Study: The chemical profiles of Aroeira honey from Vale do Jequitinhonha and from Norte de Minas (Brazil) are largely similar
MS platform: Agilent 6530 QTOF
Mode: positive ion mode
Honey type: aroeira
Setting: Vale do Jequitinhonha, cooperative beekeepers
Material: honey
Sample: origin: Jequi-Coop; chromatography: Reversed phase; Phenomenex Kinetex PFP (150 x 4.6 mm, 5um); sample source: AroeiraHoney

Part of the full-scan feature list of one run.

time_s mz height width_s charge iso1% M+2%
552 590.128 1.0e3 4 - - -
552 541.110 3.7e3 4 1 36 81
552 253.054 3.6e3 5 - - -
552 325.026 2.7e3 4 - - -
552 383.299 2.6e3 7 - - -
552 309.095 2.4e3 4 - - -
552 470.187 2.3e3 3 - - -
552 623.113 2.3e3 4 - - -
552 579.087 2.0e3 5 - - -
552 237.080 1.9e3 6 - - -
552 123.012 1.9e3 4 - - -
552 465.236 1.7e3 3 - - -
552 581.262 1.7e3 5 - - -
552 213.109 1.5e3 2 - - -
552 287.115 1.4e3 4 - - -
552 139.006 1.4e3 5 - - -
552 621.070 1.4e3 3 - - -
552 142.948 1.2e3 6 - - -
552 498.236 1.2e3 4 - - -
552 466.189 1.2e3 5 - - -
552 581.083 1.0e3 4 - - -
552 383.237 1.0e3 3 - - -
552 409.154 9.8e2 3 - - -
552 264.130 9.6e2 4 - - -
553 527.230 2.4e3 5 - - -
553 241.106 2.2e3 4 - - -
553 497.235 2.1e3 5 - - -
553 465.188 1.8e3 3 - - -
553 599.071 1.6e3 4 - - -
553 192.108 1.4e3 4 - - -
553 191.111 1.3e3 4 - - -
553 323.106 1.3e3 5 - - -
553 443.137 1.2e3 3 - - -
553 285.056 1.2e3 5 - - -
553 688.981 1.1e3 4 - - -
553 603.069 9.5e2 3 - - -
553 541.224 2.9e3 6 - - -
553 447.266 1.4e3 6 - - -
553 533.266 1.3e3 5 - - -
553 357.147 1.1e3 6 - - -
553 216.124 1.0e3 3 - - -
554 318.110 1.4e3 3 - - -
554 353.114 1.2e3 6 - - -
554 345.149 1.1e3 8 - - -
554 228.103 1.0e3 4 - - -
554 414.271 1.5e3 8 - - -
555 147.057 3.1e3 5 - - -
555 129.102 1.4e3 7 - - -
555 146.095 1.0e3 6 - - -
555 216.979 9.5e2 16 - - -
556 167.107 1.8e3 5 - - -
556 122.968 9.9e2 13 - - -
556 285.124 2.8e3 4 - - -
556 334.107 2.6e3 12 - - -
556 138.966 1.2e3 24 - - -
556 362.195 1.1e3 5 - - -
556 368.205 1.1e3 3 - - -
557 271.086 3.2e3 4 1 16 -
557 100.933 1.4e3 20 - - -
557 483.152 1.1e3 3 - - -
557 240.943 2.8e3 29 - - -
557 319.172 2.6e3 5 1 22 -
557 411.163 2.6e3 4 1 28 -
557 445.796 2.0e3 31 1 41 -
557 110.071 1.6e3 24 - - -
557 121.100 1.3e3 21 - - -
557 120.954 1.1e3 4 - - -
557 158.154 1.1e3 19 - - -
557 145.068 9.8e2 3 - - -
558 289.163 3.1e3 7 - - -
558 215.081 2.7e3 5 - - -
558 441.803 1.7e3 34 - - -
558 169.076 1.5e3 5 - - -
558 193.141 1.4e3 6 - - -
558 303.139 1.5e3 4 - - -
558 337.091 1.3e3 7 - - -
558 469.129 1.3e3 4 - - -
558 178.086 1.2e3 5 - - -
558 127.074 1.1e3 23 - - -
559 186.149 1.4e3 10 - - -
559 241.944 2.5e3 142 - - -
559 245.079 1.6e3 8 - - -
559 359.157 1.2e3 7 - - -
559 162.114 1.2e3 9 - - -
559 141.037 1.1e3 14 - - -
559 179.070 1.1e3 3 - - -
560 161.060 1.5e3 13 - - -
560 317.114 1.3e3 9 - - -
560 313.119 1.1e3 10 - - -
560 353.303 9.4e2 45 - - -
561 217.100 1.5e3 7 - - -
561 279.158 1.4e3 19 - - -
561 100.935 1.4e3 10 - - -
561 275.142 1.1e3 4 - - -
561 139.075 1.6e3 16 - - -
561 111.045 1.3e3 11 - - -
561 279.162 1.1e3 8 - - -
561 105.040 1.1e3 5 - - -
561 349.183 1.0e3 22 - - -
562 265.003 4.3e3 5 1 15 -
